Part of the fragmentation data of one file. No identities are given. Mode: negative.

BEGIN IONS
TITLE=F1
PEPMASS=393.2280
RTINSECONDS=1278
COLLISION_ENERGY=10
357.207 8
375.217 24
393.228 999
END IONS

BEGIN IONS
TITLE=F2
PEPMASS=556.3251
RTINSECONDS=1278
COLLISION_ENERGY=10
496.303 685
497.307 124
556.324 999
END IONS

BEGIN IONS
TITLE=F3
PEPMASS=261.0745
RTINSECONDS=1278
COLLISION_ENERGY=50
122.074 900
123.081 231
145.063 24
149.097 41
163.074 999
164.077 72
217.085 39
END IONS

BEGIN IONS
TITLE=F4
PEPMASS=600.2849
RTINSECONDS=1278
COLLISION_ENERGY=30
96.961 450
283.264 10
600.284 999
END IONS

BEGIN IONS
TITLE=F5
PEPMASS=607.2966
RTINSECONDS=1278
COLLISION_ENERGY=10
307.165 8
431.264 8
607.296 999
END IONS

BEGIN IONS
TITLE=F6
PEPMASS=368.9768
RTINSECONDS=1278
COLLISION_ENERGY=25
118.992 80
164.927 38
168.989 999
169.992 25
218.986 194
368.976 236
END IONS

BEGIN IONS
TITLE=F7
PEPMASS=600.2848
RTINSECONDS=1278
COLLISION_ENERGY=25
89.025 8
96.961 105
301.120 10
600.284 999
END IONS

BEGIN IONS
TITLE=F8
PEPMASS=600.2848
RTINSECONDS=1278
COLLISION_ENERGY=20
89.025 5
96.961 16
301.119 13
600.284 999
END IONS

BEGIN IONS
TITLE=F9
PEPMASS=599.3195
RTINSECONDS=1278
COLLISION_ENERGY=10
301.119 25
599.318 999
END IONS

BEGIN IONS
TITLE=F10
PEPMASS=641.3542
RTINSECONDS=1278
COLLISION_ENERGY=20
113.024 5
641.353 999
END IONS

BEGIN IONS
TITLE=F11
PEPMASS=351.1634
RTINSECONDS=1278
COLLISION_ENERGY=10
350.204 6
351.163 999
351.215 10
END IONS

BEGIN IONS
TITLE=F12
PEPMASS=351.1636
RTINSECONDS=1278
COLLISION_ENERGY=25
96.960 9
351.163 999
END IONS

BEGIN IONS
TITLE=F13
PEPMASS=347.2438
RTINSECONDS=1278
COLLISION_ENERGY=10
346.231 13
347.188 9
347.243 999
END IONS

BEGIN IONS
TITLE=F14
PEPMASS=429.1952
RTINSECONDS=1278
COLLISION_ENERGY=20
96.960 5
113.024 13
253.018 7
429.194 999
END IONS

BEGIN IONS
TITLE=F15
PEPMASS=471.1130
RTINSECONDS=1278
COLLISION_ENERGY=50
96.960 520
351.163 999
352.167 175
471.112 64
END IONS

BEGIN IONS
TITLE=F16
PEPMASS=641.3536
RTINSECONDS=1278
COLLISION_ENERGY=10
641.352 999
END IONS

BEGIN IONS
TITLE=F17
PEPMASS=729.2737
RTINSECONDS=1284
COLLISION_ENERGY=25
78.959 999
113.024 24
122.001 139
140.012 349
279.233 22
281.248 28
284.054 526
365.080 66
396.058 112
405.063 608
418.081 93
427.086 943
586.742 40
729.271 891
END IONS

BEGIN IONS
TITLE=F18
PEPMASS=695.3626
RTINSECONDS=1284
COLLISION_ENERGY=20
113.025 23
627.374 999
628.378 199
649.356 135
650.359 35
695.362 183
END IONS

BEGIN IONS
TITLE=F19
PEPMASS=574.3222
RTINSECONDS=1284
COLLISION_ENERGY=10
573.321 14
574.322 999
END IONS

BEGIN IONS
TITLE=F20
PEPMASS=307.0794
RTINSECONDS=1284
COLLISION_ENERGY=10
239.092 211
261.074 999
262.077 96
END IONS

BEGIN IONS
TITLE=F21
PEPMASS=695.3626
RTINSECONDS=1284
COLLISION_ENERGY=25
113.025 31
154.996 25
215.017 23
627.374 999
628.378 215
649.356 121
650.360 24
695.364 33
END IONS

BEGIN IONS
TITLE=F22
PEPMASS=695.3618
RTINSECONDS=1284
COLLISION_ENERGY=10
112.985 18
627.374 123
628.377 13
649.354 21
695.361 999
END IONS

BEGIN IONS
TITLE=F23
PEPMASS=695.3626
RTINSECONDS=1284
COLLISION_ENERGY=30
113.025 49
154.997 112
215.018 70
519.353 30
627.374 999
628.378 212
649.356 78
END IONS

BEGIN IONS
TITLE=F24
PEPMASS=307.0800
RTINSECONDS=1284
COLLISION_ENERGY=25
126.905 65
151.113 40
159.102 21
195.103 420
196.106 34
217.085 971
218.088 81
239.092 278
240.096 28
261.074 999
262.078 100
263.078 34
289.181 22
END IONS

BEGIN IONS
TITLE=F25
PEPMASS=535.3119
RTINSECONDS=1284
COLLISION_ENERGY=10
293.140 14
466.251 12
535.312 999
END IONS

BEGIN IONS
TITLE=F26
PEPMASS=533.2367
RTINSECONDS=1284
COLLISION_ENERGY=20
465.140 33
465.249 999
466.252 249
533.236 612
END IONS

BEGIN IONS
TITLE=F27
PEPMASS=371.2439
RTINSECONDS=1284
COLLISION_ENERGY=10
235.925 6
371.243 999
END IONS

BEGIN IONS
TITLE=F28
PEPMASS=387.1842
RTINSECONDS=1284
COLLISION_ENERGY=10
386.172 6
387.184 999
END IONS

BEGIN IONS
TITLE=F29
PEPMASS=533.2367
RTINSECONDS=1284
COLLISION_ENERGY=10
465.137 17
465.248 47
466.253 8
533.236 999
END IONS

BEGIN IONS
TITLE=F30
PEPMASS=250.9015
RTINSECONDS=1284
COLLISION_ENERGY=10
170.945 103
250.901 999
END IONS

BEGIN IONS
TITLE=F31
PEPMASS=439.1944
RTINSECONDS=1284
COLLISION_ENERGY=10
112.985 6
175.024 5
224.061 8
235.926 27
370.921 14
371.900 7
393.152 5
439.194 999
END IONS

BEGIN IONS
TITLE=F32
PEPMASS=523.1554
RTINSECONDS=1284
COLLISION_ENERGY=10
239.092 42
503.148 17
523.155 999
END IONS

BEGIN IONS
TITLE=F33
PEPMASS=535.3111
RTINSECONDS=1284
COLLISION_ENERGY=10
56.079 5
112.985 5
138.116 5
181.820 5
319.674 5
352.659 6
390.394 6
398.980 8
400.391 5
466.250 52
467.254 31
468.737 5
480.260 6
535.310 999
END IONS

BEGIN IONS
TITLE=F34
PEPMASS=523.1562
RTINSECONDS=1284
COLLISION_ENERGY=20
195.103 76
239.093 999
240.096 84
261.075 113
327.233 45
503.151 30
523.156 473
END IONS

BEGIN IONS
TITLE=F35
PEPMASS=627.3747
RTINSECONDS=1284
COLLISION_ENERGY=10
116.928 6
627.374 999
END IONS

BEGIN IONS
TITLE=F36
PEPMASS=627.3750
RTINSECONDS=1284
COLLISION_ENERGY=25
113.024 7
116.928 9
627.374 999
END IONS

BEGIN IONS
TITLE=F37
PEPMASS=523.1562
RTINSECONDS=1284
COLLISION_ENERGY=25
195.103 243
239.093 999
240.096 89
261.075 199
327.233 20
503.150 23
523.156 104
END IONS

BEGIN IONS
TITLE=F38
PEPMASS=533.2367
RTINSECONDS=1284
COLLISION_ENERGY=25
465.249 999
466.252 254
533.236 151
END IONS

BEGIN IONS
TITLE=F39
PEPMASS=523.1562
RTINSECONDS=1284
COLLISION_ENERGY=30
151.113 35
195.103 713
196.106 55
217.085 93
239.093 999
240.096 98
261.075 377
262.078 36
503.150 33
523.157 22
END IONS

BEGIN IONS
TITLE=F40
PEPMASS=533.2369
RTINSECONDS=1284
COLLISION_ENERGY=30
113.024 33
289.105 29
357.264 22
465.249 999
466.252 258
533.236 35
END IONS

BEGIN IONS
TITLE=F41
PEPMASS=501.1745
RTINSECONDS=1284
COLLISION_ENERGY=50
123.082 45
151.113 148
163.074 307
195.103 246
196.106 22
217.085 999
218.089 89
261.075 55
END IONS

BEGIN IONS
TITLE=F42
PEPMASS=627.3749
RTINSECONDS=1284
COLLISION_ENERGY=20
116.928 13
627.374 999
END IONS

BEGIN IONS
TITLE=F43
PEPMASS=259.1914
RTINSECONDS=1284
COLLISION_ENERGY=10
259.028 16
259.191 999
END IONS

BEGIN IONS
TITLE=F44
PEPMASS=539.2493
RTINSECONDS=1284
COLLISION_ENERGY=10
193.035 30
480.272 7
539.248 999
END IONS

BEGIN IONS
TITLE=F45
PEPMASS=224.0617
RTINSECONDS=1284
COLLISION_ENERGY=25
96.960 475
98.956 12
224.062 999
END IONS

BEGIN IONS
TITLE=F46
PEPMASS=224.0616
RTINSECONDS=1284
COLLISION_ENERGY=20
96.960 116
224.061 999
END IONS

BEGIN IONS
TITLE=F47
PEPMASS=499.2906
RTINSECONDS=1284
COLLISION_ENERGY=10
498.278 13
499.290 999
END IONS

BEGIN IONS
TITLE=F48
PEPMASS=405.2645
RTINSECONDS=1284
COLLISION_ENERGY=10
336.855 5
405.264 999
END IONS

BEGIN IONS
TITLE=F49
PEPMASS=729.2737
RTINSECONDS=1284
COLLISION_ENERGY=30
78.959 999
96.969 27
122.002 142
140.012 333
183.054 38
206.022 24
281.248 46
284.054 278
347.069 26
356.075 88
365.081 117
387.053 29
396.058 146
405.064 406
418.081 57
427.086 307
667.769 25
729.272 100
END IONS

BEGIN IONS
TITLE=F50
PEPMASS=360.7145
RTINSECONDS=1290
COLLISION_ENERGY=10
157.011 37
174.955 8
224.999 13
291.883 36
292.986 12
360.714 999
END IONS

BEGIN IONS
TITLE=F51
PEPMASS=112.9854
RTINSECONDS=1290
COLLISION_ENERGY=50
68.996 999
END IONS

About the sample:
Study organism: Homo sapiens
Data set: Recurrent unidentified spectra of human plasma (consensus spectra)
